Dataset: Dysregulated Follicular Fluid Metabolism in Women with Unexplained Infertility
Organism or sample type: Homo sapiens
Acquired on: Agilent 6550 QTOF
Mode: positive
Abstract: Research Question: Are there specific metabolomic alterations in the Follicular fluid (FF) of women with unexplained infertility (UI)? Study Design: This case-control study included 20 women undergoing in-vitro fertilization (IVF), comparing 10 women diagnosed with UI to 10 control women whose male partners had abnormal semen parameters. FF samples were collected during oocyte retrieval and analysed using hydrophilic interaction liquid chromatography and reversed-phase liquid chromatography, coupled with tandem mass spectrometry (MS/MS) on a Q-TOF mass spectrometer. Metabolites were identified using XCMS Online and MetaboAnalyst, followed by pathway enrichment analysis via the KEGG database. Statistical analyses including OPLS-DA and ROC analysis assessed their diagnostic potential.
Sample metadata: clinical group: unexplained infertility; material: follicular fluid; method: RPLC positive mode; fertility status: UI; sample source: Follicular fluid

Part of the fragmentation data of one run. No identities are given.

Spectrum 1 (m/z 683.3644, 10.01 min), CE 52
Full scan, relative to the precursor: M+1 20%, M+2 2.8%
data <- data.frame(peak_mz = c(337.021, 525.177, 147.116, 393.084, 581.236, 469.114, 163.013, 338.025, 582.228, 526.176, 260.986, 133.004, 221.036, 343.349, 394.083, 227.043),
  intensity = c(1000, 497, 459, 356, 231, 169, 148, 147, 63, 60, 59, 47, 44, 42, 33, 31))

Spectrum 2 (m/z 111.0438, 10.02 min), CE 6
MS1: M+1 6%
data <- data.frame(peak_mz = c(111.043, 111.079, 110.062),
  intensity = c(1000, 37, 8))

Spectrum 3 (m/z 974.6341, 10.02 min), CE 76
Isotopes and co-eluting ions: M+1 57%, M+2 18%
data <- data.frame(peak_mz = c(456.801, 337.022, 601.033, 456.700, 525.169, 777.439, 105.068, 104.106, 193.119, 124.937, 198.156, 305.113, 466.235, 393.081, 487.294, 971.669, 371.105, 513.227, 288.270, 469.112, 163.015),
  intensity = c(1000, 926, 819, 811, 765, 696, 668, 633, 544, 495, 452, 416, 396, 372, 342, 342, 287, 282, 226, 224, 223))

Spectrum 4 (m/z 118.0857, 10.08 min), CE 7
data <- data.frame(peak_mz = c(118.085, 115.051),
  intensity = c(1000, 52))

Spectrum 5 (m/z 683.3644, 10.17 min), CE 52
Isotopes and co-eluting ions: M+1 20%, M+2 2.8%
data <- data.frame(peak_mz = c(337.019, 393.082, 410.020, 525.177, 469.112, 581.239, 295.106, 175.012, 147.114, 239.046, 260.985, 637.306, 147.078, 404.227, 351.169, 189.161, 410.074, 450.156, 338.021, 131.087, 105.070, 410.130, 582.261, 413.054, 117.069, 337.911, 469.950, 337.216),
  intensity = c(1000, 750, 571, 563, 468, 384, 294, 214, 164, 150, 114, 91, 83, 83, 82, 79, 79, 65, 64, 62, 59, 56, 55, 50, 47, 46, 42, 39))

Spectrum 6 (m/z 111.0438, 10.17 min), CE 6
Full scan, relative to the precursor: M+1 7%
data <- data.frame(peak_mz = c(111.043, 110.056, 111.081),
  intensity = c(1000, 18, 9))

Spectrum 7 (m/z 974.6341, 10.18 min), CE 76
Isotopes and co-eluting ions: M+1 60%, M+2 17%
data <- data.frame(peak_mz = c(337.022, 104.106, 661.372, 229.031, 205.158, 467.090, 205.123, 630.536, 183.118, 269.991, 621.277, 491.118, 623.037, 514.316, 319.195, 146.984, 395.951, 696.102),
  intensity = c(1000, 917, 849, 605, 563, 457, 438, 432, 426, 413, 340, 302, 282, 282, 203, 200, 169, 100))

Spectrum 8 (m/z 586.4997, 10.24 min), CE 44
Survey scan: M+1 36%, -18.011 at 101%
data <- data.frame(peak_mz = c(299.137, 300.140, 271.141, 257.125, 211.084, 227.115, 240.125, 286.132, 212.127, 226.108, 284.111, 133.048, 123.079, 225.099, 511.228, 271.102, 102.090, 269.104, 297.124, 105.032, 110.067, 131.083, 239.116, 224.093, 241.132, 131.069, 182.092, 301.144),
  intensity = c(1000, 189, 148, 133, 103, 99, 96, 90, 88, 81, 60, 55, 55, 51, 50, 46, 45, 42, 42, 40, 39, 39, 38, 38, 36, 36, 35, 34))

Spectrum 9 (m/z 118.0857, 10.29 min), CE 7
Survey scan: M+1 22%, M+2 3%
data <- data.frame(peak_mz = c(118.086, 103.053),
  intensity = c(1000, 30))

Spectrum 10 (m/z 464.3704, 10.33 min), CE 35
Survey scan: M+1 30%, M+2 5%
data <- data.frame(peak_mz = c(149.022, 125.058, 107.087, 280.138, 111.041, 281.311, 187.145, 150.023, 194.156, 338.190, 209.113, 231.022, 181.087, 303.170, 110.060, 273.262, 462.213, 403.359, 119.086, 172.169, 333.236, 411.316, 161.129, 143.072, 267.131, 142.938, 427.350, 289.176),
  intensity = c(1000, 227, 184, 158, 125, 124, 122, 106, 104, 101, 94, 93, 93, 89, 78, 74, 73, 70, 67, 66, 64, 62, 56, 54, 53, 50, 47, 46))

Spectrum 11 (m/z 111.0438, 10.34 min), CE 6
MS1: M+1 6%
data <- data.frame(peak_mz = c(111.044, 111.079, 110.102),
  intensity = c(1000, 43, 18))

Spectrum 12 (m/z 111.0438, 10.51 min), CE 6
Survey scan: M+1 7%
data <- data.frame(peak_mz = c(111.044, 111.079, 111.099),
  intensity = c(1000, 28, 9))

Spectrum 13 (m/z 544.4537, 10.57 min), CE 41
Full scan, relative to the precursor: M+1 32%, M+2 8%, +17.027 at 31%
data <- data.frame(peak_mz = c(184.071, 104.106, 124.999, 105.068, 217.156, 172.110, 483.248, 270.237, 203.178, 153.068, 262.248, 166.060, 265.092, 485.255, 116.031, 271.167, 185.127, 171.138, 146.980, 387.295, 141.068, 135.117, 129.053, 143.084, 102.090, 202.107, 209.158, 137.131),
  intensity = c(1000, 992, 253, 135, 121, 119, 112, 104, 95, 95, 87, 81, 72, 67, 57, 56, 54, 53, 52, 49, 48, 46, 45, 39, 37, 37, 35, 34))

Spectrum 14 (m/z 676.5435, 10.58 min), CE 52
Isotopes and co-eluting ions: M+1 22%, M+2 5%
data <- data.frame(peak_mz = c(184.072, 124.999, 104.107, 185.075),
  intensity = c(1000, 151, 41, 36))

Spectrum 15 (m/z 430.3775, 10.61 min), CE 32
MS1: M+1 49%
data <- data.frame(peak_mz = c(165.090, 164.083, 205.120, 191.106, 166.094, 177.090, 163.109, 136.087, 149.094),
  intensity = c(1000, 315, 82, 78, 73, 57, 48, 42, 40))

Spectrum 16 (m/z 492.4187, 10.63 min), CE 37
data <- data.frame(peak_mz = c(149.023, 236.236, 150.023, 264.268, 139.109, 141.125, 171.111, 105.068, 159.111, 159.080, 181.097, 163.111, 147.113, 153.084, 124.995, 116.050, 321.259, 300.175, 165.089, 167.031, 368.998, 177.089, 121.105, 265.267, 260.839, 362.106, 123.113, 390.172),
  intensity = c(1000, 184, 131, 128, 105, 98, 86, 83, 74, 69, 62, 61, 60, 59, 58, 54, 53, 52, 44, 44, 42, 36, 36, 36, 35, 35, 35, 35))

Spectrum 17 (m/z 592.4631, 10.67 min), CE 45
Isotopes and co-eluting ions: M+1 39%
data <- data.frame(peak_mz = c(104.106, 184.071, 124.999, 166.061, 133.096, 240.096, 177.126, 185.155, 240.181, 293.230, 135.076, 218.086, 123.079, 173.130),
  intensity = c(1000, 534, 412, 148, 44, 44, 42, 42, 39, 35, 34, 34, 31, 31))

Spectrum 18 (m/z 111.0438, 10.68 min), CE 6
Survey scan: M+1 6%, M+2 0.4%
data <- data.frame(peak_mz = c(111.043, 111.078),
  intensity = c(1000, 20))

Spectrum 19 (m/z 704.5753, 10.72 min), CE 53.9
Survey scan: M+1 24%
data <- data.frame(peak_mz = c(184.073, 124.999, 184.145),
  intensity = c(1000, 181, 35))

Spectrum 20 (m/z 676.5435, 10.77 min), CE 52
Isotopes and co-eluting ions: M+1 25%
data <- data.frame(peak_mz = c(184.072, 124.999, 185.076),
  intensity = c(1000, 127, 33))

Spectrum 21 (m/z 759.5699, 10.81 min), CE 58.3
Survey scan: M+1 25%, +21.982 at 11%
data <- data.frame(peak_mz = c(184.073, 124.999),
  intensity = c(1000, 175))

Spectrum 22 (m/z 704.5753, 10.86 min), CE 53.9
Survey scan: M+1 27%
data <- data.frame(peak_mz = c(184.073, 125.000, 184.123, 184.144),
  intensity = c(1000, 181, 44, 36))

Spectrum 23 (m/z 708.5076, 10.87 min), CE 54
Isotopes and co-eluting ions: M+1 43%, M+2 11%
data <- data.frame(peak_mz = c(184.073, 124.999, 185.076, 439.199, 495.259, 383.138, 186.076, 104.106),
  intensity = c(1000, 258, 233, 181, 168, 84, 65, 43))

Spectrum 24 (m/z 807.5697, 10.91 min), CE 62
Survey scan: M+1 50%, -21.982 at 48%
data <- data.frame(peak_mz = c(184.073, 124.999),
  intensity = c(1000, 177))

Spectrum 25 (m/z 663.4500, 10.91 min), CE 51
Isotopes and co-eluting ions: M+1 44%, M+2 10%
data <- data.frame(peak_mz = c(383.138, 439.200, 495.261, 327.075, 251.048, 121.101, 440.197, 162.942, 495.308, 147.116, 185.077, 184.070, 227.195),
  intensity = c(1000, 840, 542, 369, 118, 70, 54, 51, 51, 47, 38, 37, 34))

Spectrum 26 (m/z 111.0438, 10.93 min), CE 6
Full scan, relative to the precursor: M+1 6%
data <- data.frame(peak_mz = c(111.044, 110.060),
  intensity = c(1000, 44))

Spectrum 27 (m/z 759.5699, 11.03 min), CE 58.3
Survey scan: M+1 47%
data <- data.frame(peak_mz = c(184.072, 125.000, 184.123, 184.145),
  intensity = c(1000, 142, 41, 34))

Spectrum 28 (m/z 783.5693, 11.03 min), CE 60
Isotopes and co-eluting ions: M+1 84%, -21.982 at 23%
data <- data.frame(peak_mz = c(184.072, 124.999),
  intensity = c(1000, 180))

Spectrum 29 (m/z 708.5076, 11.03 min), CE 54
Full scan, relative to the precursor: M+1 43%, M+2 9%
data <- data.frame(peak_mz = c(184.072, 439.200, 495.262, 383.139, 185.075, 124.999, 186.078, 105.110, 251.045, 327.074, 128.007, 607.394, 126.001),
  intensity = c(1000, 385, 276, 178, 146, 128, 83, 61, 54, 52, 48, 37, 32))

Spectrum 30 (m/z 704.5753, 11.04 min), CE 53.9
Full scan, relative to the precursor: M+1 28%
data <- data.frame(peak_mz = c(184.072, 125.000, 104.107),
  intensity = c(1000, 186, 33))

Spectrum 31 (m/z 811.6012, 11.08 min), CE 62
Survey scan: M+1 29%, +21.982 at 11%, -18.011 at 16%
data <- data.frame(peak_mz = c(184.073, 124.999, 185.076, 104.107),
  intensity = c(1000, 196, 43, 32))

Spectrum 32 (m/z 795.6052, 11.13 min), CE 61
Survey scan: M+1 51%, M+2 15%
data <- data.frame(peak_mz = c(184.072, 124.999, 166.061),
  intensity = c(1000, 173, 30))

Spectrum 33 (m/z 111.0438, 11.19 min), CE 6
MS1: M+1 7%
data <- data.frame(peak_mz = c(111.043, 111.077),
  intensity = c(1000, 10))

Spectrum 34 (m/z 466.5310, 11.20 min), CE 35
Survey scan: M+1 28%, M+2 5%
data <- data.frame(peak_mz = c(466.531, 242.285, 464.448, 211.188, 109.064, 181.153, 114.088, 255.226, 113.132, 435.143, 281.008, 385.290, 341.139, 184.073, 213.115, 263.088, 179.093, 367.187, 268.828, 432.227, 318.122, 130.119, 165.098, 289.212, 214.258),
  intensity = c(1000, 106, 96, 57, 44, 43, 41, 41, 35, 33, 33, 28, 27, 24, 23, 21, 19, 18, 17, 15, 14, 14, 13, 10, 9))

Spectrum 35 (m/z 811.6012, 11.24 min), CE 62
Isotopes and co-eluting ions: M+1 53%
data <- data.frame(peak_mz = c(184.073, 124.999),
  intensity = c(1000, 185))

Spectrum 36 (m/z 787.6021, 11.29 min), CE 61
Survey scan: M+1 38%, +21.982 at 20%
data <- data.frame(peak_mz = c(184.073, 125.000, 184.123, 184.145),
  intensity = c(1000, 158, 38, 30))

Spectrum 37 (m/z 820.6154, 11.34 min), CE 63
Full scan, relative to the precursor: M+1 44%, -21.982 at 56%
data <- data.frame(peak_mz = c(184.072, 124.999, 146.981, 166.060, 104.106),
  intensity = c(1000, 365, 65, 35, 31))

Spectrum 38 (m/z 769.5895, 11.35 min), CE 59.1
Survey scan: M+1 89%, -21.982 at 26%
data <- data.frame(peak_mz = c(184.072, 124.999, 185.074),
  intensity = c(1000, 220, 39))

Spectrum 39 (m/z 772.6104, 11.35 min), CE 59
data <- data.frame(peak_mz = c(184.072, 124.999, 185.075),
  intensity = c(1000, 236, 84))

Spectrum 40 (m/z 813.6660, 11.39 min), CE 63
data <- data.frame(peak_mz = c(184.073, 125.000, 185.076, 104.107),
  intensity = c(1000, 235, 50, 34))

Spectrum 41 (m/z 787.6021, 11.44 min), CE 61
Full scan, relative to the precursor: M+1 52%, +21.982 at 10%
data <- data.frame(peak_mz = c(184.073, 125.000),
  intensity = c(1000, 143))

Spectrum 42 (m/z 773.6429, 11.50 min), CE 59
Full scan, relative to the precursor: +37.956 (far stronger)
data <- data.frame(peak_mz = c(184.072, 124.999, 185.075),
  intensity = c(1000, 240, 49))

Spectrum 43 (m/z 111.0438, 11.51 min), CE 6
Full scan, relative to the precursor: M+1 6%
data <- data.frame(peak_mz = c(111.044, 111.080),
  intensity = c(1000, 86))

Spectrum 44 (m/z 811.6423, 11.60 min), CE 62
data <- data.frame(peak_mz = c(184.072, 124.999, 104.107),
  intensity = c(1000, 208, 44))

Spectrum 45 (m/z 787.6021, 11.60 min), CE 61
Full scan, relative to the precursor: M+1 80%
data <- data.frame(peak_mz = c(184.073, 124.999, 185.076),
  intensity = c(1000, 156, 35))

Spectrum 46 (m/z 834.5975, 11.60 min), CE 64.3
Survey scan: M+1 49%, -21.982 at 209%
data <- data.frame(peak_mz = c(184.071, 146.982, 104.106, 124.998, 147.983, 284.286, 187.145, 257.986, 185.075, 169.102, 184.099),
  intensity = c(1000, 228, 117, 105, 96, 74, 60, 49, 46, 45, 30))

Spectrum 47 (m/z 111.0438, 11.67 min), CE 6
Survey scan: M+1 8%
data <- data.frame(peak_mz = c(111.043, 110.068),
  intensity = c(1000, 35))

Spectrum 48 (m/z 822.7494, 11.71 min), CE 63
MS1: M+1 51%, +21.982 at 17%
data <- data.frame(peak_mz = c(184.072, 135.117, 146.981, 124.999, 246.144, 237.105, 251.179, 122.165, 121.100, 149.130, 127.114, 109.104, 518.526, 185.074),
  intensity = c(1000, 184, 155, 121, 115, 107, 104, 103, 94, 83, 59, 36, 35, 32))

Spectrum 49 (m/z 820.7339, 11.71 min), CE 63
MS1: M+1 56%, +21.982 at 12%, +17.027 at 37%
data <- data.frame(peak_mz = c(184.072, 186.076, 124.998, 121.099, 185.075, 219.208, 104.106, 146.977, 107.083, 365.188, 336.319, 111.117, 594.592, 121.083, 192.017, 254.284, 177.159, 115.114, 340.355, 643.289, 135.112, 484.304),
  intensity = c(1000, 320, 214, 181, 173, 150, 89, 81, 70, 66, 61, 55, 55, 55, 47, 45, 38, 38, 38, 35, 32, 30))

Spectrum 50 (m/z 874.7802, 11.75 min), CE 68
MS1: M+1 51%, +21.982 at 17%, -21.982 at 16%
data <- data.frame(peak_mz = c(109.099, 123.115, 104.104, 165.159, 111.081, 167.139, 124.996, 184.071, 122.103, 144.089, 145.099, 125.096, 162.943, 168.085, 133.102, 149.091, 201.166, 476.314, 455.387, 119.078, 560.238, 613.632, 105.068, 340.348, 534.251, 593.270, 185.069, 121.101),
  intensity = c(1000, 976, 950, 785, 737, 604, 562, 550, 498, 475, 469, 456, 455, 418, 418, 397, 392, 361, 305, 287, 246, 234, 229, 222, 214, 211, 201, 195))

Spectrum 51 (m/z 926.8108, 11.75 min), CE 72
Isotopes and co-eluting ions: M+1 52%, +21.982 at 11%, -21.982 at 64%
data <- data.frame(peak_mz = c(264.259, 312.254, 107.083, 105.068, 185.131, 266.268, 135.084, 197.079, 146.980, 112.074, 205.123, 652.603, 343.196, 197.093, 331.262, 265.131, 390.684, 121.101),
  intensity = c(1000, 980, 919, 870, 754, 697, 565, 538, 474, 402, 372, 307, 257, 232, 223, 216, 160, 150))
